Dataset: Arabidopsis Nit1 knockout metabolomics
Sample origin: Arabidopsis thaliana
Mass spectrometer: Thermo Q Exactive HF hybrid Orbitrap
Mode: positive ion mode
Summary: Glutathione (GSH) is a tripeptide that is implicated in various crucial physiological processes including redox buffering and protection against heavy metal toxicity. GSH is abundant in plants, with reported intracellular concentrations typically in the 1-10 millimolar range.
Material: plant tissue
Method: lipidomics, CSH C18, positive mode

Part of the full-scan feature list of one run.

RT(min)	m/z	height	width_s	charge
5.95	795.5394	1.0e6	4	1
5.95	595.5307	1.0e6	4	-
5.96	770.5712	2.6e6	4	1
5.96	802.6412	2.0e6	4	1
5.96	611.5566	1.2e6	4	-
5.96	664.6041	1.1e6	4	1
5.96	612.5591	9.4e5	4	1
5.96	420.8099	5.5e5	4	2
5.96	629.5668	1.2e6	4	1
5.96	214.1017	1.1e6	5	-
5.97	669.5595	5.9e5	5	1
5.98	909.5387	1.6e6	4	1
5.98	865.5274	5.1e5	4	1
5.99	596.5264	1.0e6	4	1
5.99	891.5282	7.8e5	3	1
5.99	325.2211	6.9e5	13	1
5.99	601.4816	6.0e5	3	1
6.00	762.6022	2.6e6	4	1
6.00	813.6973	1.2e6	7	1
6.00	475.4307	8.3e5	4	1
6.00	151.0756	6.7e5	7	-
6.00	667.5453	5.5e5	4	1
6.01	766.6538	8.6e5	4	1
6.02	938.6794	4.6e6	4	1
6.02	812.6943	2.0e6	7	-
6.02	925.5377	1.4e6	4	1
6.04	301.1414	3.5e6	10	1
6.04	768.5789	3.2e6	3	1
6.04	903.5648	3.2e6	3	1
6.04	436.3427	1.0e6	13	-
6.04	413.2669	9.2e5	9	1
6.04	787.6019	6.3e5	4	-
6.04	796.6103	5.9e5	3	1
6.04	209.0811	5.9e5	7	-
6.04	428.3896	5.8e5	3	1
6.04	191.0707	5.4e5	15	-
6.05	324.2175	3.4e6	14	-
6.05	782.6464	2.1e6	6	1
6.05	812.5797	9.9e5	4	1
6.05	765.6186	6.3e5	8	-
6.05	769.4880	5.7e5	5	1
6.06	214.0804	1.3e6	15	-
6.07	811.6732	9.2e5	7	-
6.07	596.5099	8.6e5	3	1
6.08	767.6346	2.9e6	3	1
6.08	163.1331	1.8e6	85	-
6.08	200.0741	7.5e5	16	-
6.08	654.6047	3.5e6	5	1
6.08	810.5998	1.4e6	4	1
6.08	908.2386	6.5e5	3	1
6.08	187.0578	5.7e5	16	-
6.09	969.6496	7.7e5	3	1
6.09	852.6496	7.4e5	3	1
6.10	805.5815	5.1e6	3	1
6.10	800.6252	3.1e6	4	1
6.10	156.1134	9.9e5	9	1
6.10	478.3901	8.0e5	13	-
6.11	814.6335	7.6e5	4	-
6.12	907.5349	2.7e6	2	1
6.13	366.2645	1.5e6	13	-
6.13	891.5289	5.6e5	3	-
6.13	856.6075	7.2e5	3	1
6.13	536.5776	6.6e5	2	1
6.14	214.0743	7.6e5	4	-
6.15	995.6695	1.9e6	6	-
6.15	908.2378	8.5e5	2	1
6.15	1073.3087	6.1e5	2	-
6.16	1008.6822	1.3e6	5	1
6.17	223.3889	4.5e6	5	2
6.17	223.6394	3.2e6	5	2
6.17	994.6649	3.1e6	5	-
6.17	893.0525	6.5e5	3	-
6.17	223.1304	6.2e5	5	-
6.17	894.0576	6.0e5	6	-
6.18	980.6481	4.0e6	7	1
6.18	834.5316	8.3e5	5	1
6.19	720.5541	2.3e6	6	1
6.19	996.6646	1.1e6	6	1
6.19	927.0950	6.9e5	5	-
6.19	953.6027	6.4e5	5	1
6.20	894.6803	1.0e6	2	-
6.20	886.2431	7.9e5	3	-
6.20	861.7817	6.6e5	6	-
6.20	983.6512	6.2e5	5	-
6.20	901.9517	5.2e5	2	-
6.21	523.6017	8.0e5	4	-
6.21	304.2107	7.0e5	7	-
6.21	233.1124	6.3e5	8	-
6.21	622.5409	5.1e5	4	-
6.21	568.4280	8.4e5	4	1
6.22	838.6586	9.5e5	4	1
6.23	522.5982	1.7e6	4	-
6.23	552.4331	9.2e5	6	1
6.23	214.0744	5.6e5	7	-
6.24	814.6334	4.9e6	3	1
6.24	915.5261	3.5e6	4	1
6.24	870.6223	1.2e6	5	1
6.26	896.6746	9.4e5	4	1
6.26	448.8412	8.9e5	4	2
6.26	135.1170	7.7e5	4	-
6.26	747.6086	5.3e5	4	-
6.26	939.5496	3.8e6	4	1
6.26	543.4934	1.9e6	4	1
6.26	203.1798	1.8e6	3	1
6.26	217.1953	1.4e6	6	1
6.26	475.4307	1.3e6	4	1
6.26	407.3679	1.1e6	6	-
6.26	714.6567	1.0e6	4	1
6.26	285.2582	9.7e5	6	1
6.26	746.5712	9.4e5	3	1
6.26	597.5407	8.6e5	4	1
6.26	748.6165	8.3e5	3	-
6.26	191.1796	7.3e5	4	-
6.26	421.3835	7.0e5	4	1
6.26	231.2111	5.3e5	6	-
6.26	151.0756	5.2e5	3	-
6.26	489.4465	5.0e5	4	-
6.27	766.6522	1.0e6	3	1
6.27	257.2267	7.2e5	4	-
6.27	163.1484	6.6e5	4	-
6.27	866.5891	6.3e5	5	1
6.27	461.4149	6.1e5	3	1
6.27	802.7453	5.9e5	5	1
6.27	813.6974	5.3e5	4	-
6.27	826.6776	5.2e5	4	1
6.28	760.6989	5.0e6	6	1
6.28	353.3209	1.1e6	4	1
6.28	149.1327	1.0e6	6	-
6.28	214.0995	9.5e5	9	-
6.28	189.1641	9.0e5	4	1
6.28	810.6017	8.9e5	4	1
6.28	327.3051	8.9e5	4	1
6.28	325.2896	6.6e5	4	1
6.28	259.2424	6.1e5	6	-
6.28	177.1641	5.9e5	6	-
6.28	585.5408	5.9e5	3	-
6.28	245.2269	5.7e5	6	-
6.29	759.6769	9.6e5	7	-
6.30	907.5327	1.2e6	5	1
6.30	812.6939	8.2e5	5	-
6.30	800.6588	6.4e5	8	1
6.31	214.1060	5.1e5	7	-
6.32	789.6170	4.8e6	5	1
6.32	753.6190	3.1e6	3	1
6.32	593.5152	2.7e6	3	1
6.32	631.4713	2.5e6	3	1
6.32	152.6324	1.9e6	2	-
6.32	152.6364	1.3e6	2	-
6.32	695.6132	1.2e6	3	1
6.32	848.2731	1.1e6	3	1
6.32	552.5151	1.0e6	3	1
6.32	683.4843	9.5e5	4	1
6.32	263.2373	9.1e5	3	-
6.32	152.8832	7.9e5	2	-
6.32	350.2548	6.7e5	60	-
6.32	663.4547	5.8e5	7	-
6.32	153.8712	5.6e5	3	-
6.33	236.1680	1.9e6	13	-
6.33	271.2425	1.5e6	7	1
6.33	867.5430	1.1e6	2	1
6.33	782.6460	8.2e5	3	1
6.33	673.4564	7.8e5	4	1
6.33	339.3054	7.5e5	8	-
6.33	529.4782	6.2e5	6	-
6.33	776.6920	5.5e5	6	1
6.33	131.1626	1.6e6	21	-
6.34	931.5958	7.1e5	3	1
6.38	636.5565	5.1e6	5	1
6.38	301.1414	3.7e6	6	1
6.38	641.5123	3.4e6	4	1
6.38	324.2174	2.9e6	60	1
6.38	413.2669	9.5e5	6	1
6.41	878.6704	1.9e6	4	1
6.41	856.6890	1.6e6	5	1
6.41	619.5479	7.5e5	4	1
6.41	852.6551	2.5e6	3	1
6.41	830.6727	2.2e6	4	1
6.41	794.5685	2.0e6	3	1
6.41	887.5687	7.2e5	3	1
6.41	816.5502	5.8e5	4	1
6.42	407.3678	1.5e6	4	1
6.42	892.6081	1.4e6	3	1
6.42	578.5309	6.5e5	7	1
6.42	475.4309	6.0e5	4	1
6.43	753.6188	2.0e6	3	1
6.43	840.6498	1.6e6	3	1
6.43	891.5652	1.5e6	3	1
6.43	896.6218	9.4e5	3	1
6.43	866.6653	7.1e5	3	1
6.43	776.6935	6.3e5	3	1
6.44	339.3052	9.3e5	4	1
6.45	141.0006	4.3e6	36	1
6.45	160.0230	6.2e5	4	-
6.45	214.0744	5.4e5	23	-
6.46	545.5091	4.9e6	5	1
6.46	214.1057	5.1e5	7	-
6.47	552.5148	1.3e6	3	1
6.47	980.6480	1.0e6	3	1
6.47	994.6651	5.4e5	4	1
6.48	223.3819	1.6e6	3	2
6.48	223.6324	1.2e6	3	-
6.48	223.3889	9.4e5	3	2
6.48	565.5679	9.1e5	4	-
6.48	562.5354	8.0e5	3	1
6.48	223.6395	6.8e5	3	-
6.48	209.0812	5.5e5	3	-
6.48	615.2454	5.2e5	2	-
6.49	279.1529	6.2e5	2	1
6.51	236.0742	9.9e5	47	1
6.52	163.1331	1.6e6	11	-
6.52	420.8099	5.2e5	4	2
6.53	568.4286	3.1e6	4	-
6.53	862.6183	2.0e6	5	1
6.53	664.5892	8.7e5	3	1
6.54	569.4358	4.0e6	7	-
6.54	880.6303	2.5e6	3	1
6.54	902.6120	8.0e5	3	1
6.54	858.6238	5.9e5	4	-
6.55	301.1415	3.9e6	10	-
6.55	165.1277	3.1e6	4	1
6.55	781.5820	6.6e5	3	1
6.56	696.5919	2.8e6	4	1
6.56	730.6515	2.4e6	3	1
6.56	570.4397	1.6e6	7	-
6.56	413.2669	1.0e6	9	1
6.56	701.5495	1.0e6	3	1
6.56	782.6465	8.6e5	6	1
6.56	543.4935	6.1e5	6	1
6.57	760.6993	1.9e6	4	1
6.57	679.4327	1.9e6	3	1
6.57	617.6034	1.7e6	4	1
6.57	805.6138	1.3e6	4	1
6.57	759.6803	8.4e5	4	-
6.57	302.1451	7.4e5	10	1
6.57	675.6069	6.6e5	3	-
6.57	787.6015	5.3e5	5	-
6.58	214.1021	1.4e6	22	-
6.58	434.8258	5.6e5	3	2
6.58	381.3159	5.4e5	3	-
6.60	800.6576	2.7e6	5	1
6.60	753.6181	2.1e6	4	1
6.60	131.1626	1.7e6	4	-
6.60	824.6181	1.4e6	4	1
6.60	776.6944	6.1e5	4	1
6.60	846.6002	5.5e5	3	1
6.60	748.6616	4.3e6	4	1
6.60	363.2689	9.8e5	4	1
6.60	821.5880	5.3e5	4	1
6.61	798.6026	3.6e6	3	1
6.61	702.6024	1.5e6	6	1
6.61	676.5852	8.6e5	4	1
6.61	410.7787	5.8e5	11	-
6.62	654.6044	2.2e6	4	1
6.62	848.6599	1.1e6	4	1
6.62	826.6780	1.1e6	3	1
6.62	695.6142	3.0e6	5	1
6.62	562.5359	2.1e6	4	1
6.62	327.3051	1.2e6	6	1
6.62	820.5856	9.3e5	4	-
6.62	585.5016	7.9e5	3	1
6.62	285.2582	6.9e5	7	1
6.62	822.6443	6.5e5	3	1
6.63	131.1629	1.6e6	2	-
6.63	735.6068	1.2e6	4	1
6.63	635.6140	9.5e5	4	1
6.65	624.5575	1.3e6	4	1
6.65	807.6306	7.4e5	4	1
6.65	629.5130	6.0e5	3	1
6.66	802.6702	5.1e5	6	1
6.67	788.6094	1.2e6	4	-
6.67	1146.3278	5.9e5	3	1
6.68	766.6528	5.0e6	3	-
6.68	848.5806	7.3e5	4	1
6.68	847.5749	7.2e5	4	-
6.68	857.6039	5.5e5	3	-
6.69	191.1069	4.2e6	4	1
6.69	805.5898	2.1e6	4	1
6.69	407.3678	2.0e6	4	1
6.69	811.6727	1.9e6	5	-
6.69	599.4830	1.9e6	3	1
6.69	339.3052	1.8e6	4	1
6.69	475.4311	1.6e6	4	1
6.69	531.4207	1.5e6	3	1
6.69	205.1226	1.4e6	4	-
6.69	667.5462	1.4e6	3	1
6.69	489.3736	1.4e6	3	1
6.69	151.0756	1.3e6	4	1
6.69	557.4363	1.2e6	3	1
6.69	421.3107	1.1e6	3	1
6.69	271.2426	1.1e6	4	1
6.69	395.3679	1.1e6	4	1
6.69	217.1952	9.1e5	5	1
6.69	463.3580	9.0e5	3	1
6.69	748.6163	8.5e5	4	-
6.69	982.2591	8.4e5	3	1
6.69	196.1617	8.2e5	4	2
6.69	395.2951	7.6e5	3	1
6.69	203.1797	7.4e5	4	-
6.69	625.4992	6.7e5	3	1
6.69	355.2638	6.7e5	4	-
6.69	187.4026	6.7e5	3	-
6.69	219.1384	6.6e5	3	-
6.69	463.4307	6.6e5	4	-
6.69	367.2674	6.4e5	9	-
6.69	257.2267	6.0e5	4	-
6.69	393.3523	6.0e5	3	1
6.69	491.3896	5.9e5	3	-
6.69	353.3208	5.9e5	3	-
6.69	163.1483	5.8e5	4	-
6.69	325.2895	5.8e5	5	-
6.69	287.2010	5.7e5	3	-
6.69	259.2424	5.7e5	4	-
6.69	245.2269	5.6e5	3	-
6.69	327.2325	5.6e5	2	-
6.69	613.4993	5.4e5	3	1
6.69	299.2011	5.2e5	4	-
6.70	480.5146	2.0e6	3	1
6.70	580.5463	1.4e6	7	1
6.70	543.4931	1.1e6	4	1
6.71	697.6296	3.1e6	6	1
6.72	892.6861	2.9e6	4	1
6.73	693.5647	5.7e5	3	1
6.73	475.4151	4.4e6	3	1
6.73	576.5362	3.5e6	4	1
6.73	419.3525	1.7e6	3	1
6.73	812.6198	1.6e6	3	1
6.73	531.4777	1.4e6	3	1
6.73	730.6512	1.1e6	4	1
6.73	478.3901	1.1e6	43	-
6.73	708.6513	8.6e5	4	1
6.73	692.5993	7.9e5	3	1
6.73	862.6181	7.1e5	3	1
6.73	137.1234	6.9e5	3	-
6.73	570.4391	6.4e5	4	-
6.73	816.6479	5.7e5	4	1
6.73	850.5971	5.4e5	6	-
6.73	903.5649	5.3e5	5	1
6.73	575.5157	5.2e5	3	-
6.74	695.6138	1.5e6	4	1
6.74	886.6925	7.1e5	4	1
6.74	165.1277	5.8e5	4	-
6.77	664.6034	9.3e5	4	1
6.77	869.5590	5.2e6	4	1
6.77	907.5957	2.4e6	4	1
6.77	586.5414	2.1e6	3	1
6.77	551.5039	1.5e6	4	1
6.77	436.3427	7.6e5	24	-
6.77	200.0740	7.3e5	60	-
6.77	191.0706	6.5e5	7	-
6.78	591.4969	2.5e6	4	1
6.78	686.6456	6.8e5	3	-
6.79	880.6280	7.2e5	3	1
6.79	691.6009	5.2e5	4	-
6.81	131.1626	1.7e6	6	-
6.82	141.0006	3.5e6	4	-
6.82	751.6394	1.7e6	4	1
6.82	791.6321	1.6e6	3	1
6.82	325.2210	7.0e5	30	-
6.82	456.4207	6.4e5	4	1
6.83	748.6615	3.8e6	4	1
6.83	554.4447	2.1e6	5	-
6.83	693.5654	2.1e6	5	1
6.83	753.6170	1.6e6	4	1
6.83	786.6757	1.6e6	5	1
6.83	618.5161	1.1e6	3	-
6.83	688.6097	1.0e6	5	1
6.83	800.6562	7.0e5	6	1
6.83	189.5522	6.2e5	3	-
6.86	553.4413	4.6e6	5	-
6.86	612.5572	3.7e6	4	1
6.86	617.5126	2.7e6	4	-
6.86	749.6242	2.0e6	4	1
6.86	552.4334	7.3e5	5	-
6.86	894.6204	2.9e6	5	1
6.86	789.6168	1.2e6	4	1
6.86	767.6336	6.9e5	4	1
6.86	129.1024	5.2e5	53	-
6.86	1023.7071	5.1e5	3	1
6.87	784.6614	2.4e6	4	1
6.87	842.6649	2.0e6	4	1
6.87	916.6027	1.1e6	5	1
6.87	695.6146	8.2e5	4	1
6.87	923.2928	7.5e5	3	1
6.87	922.2919	6.7e5	3	-
6.87	812.6930	5.7e5	4	1
6.87	191.1070	2.1e6	4	1
6.88	686.6075	7.3e5	4	1
6.89	664.6255	1.5e6	4	1
6.90	737.6224	3.0e6	4	1
6.90	714.6564	1.9e6	4	1
6.90	760.6995	1.1e6	4	1
6.90	822.5654	5.1e5	9	-
6.90	617.6030	2.4e6	4	1
6.90	848.5815	1.7e6	5	1
6.90	638.6095	1.7e6	4	1
6.90	214.1017	1.2e6	13	-
6.90	675.6066	1.1e6	4	1
6.90	660.5918	8.1e5	4	1
6.90	635.6135	6.8e5	3	-
6.90	808.5500	5.5e5	7	-
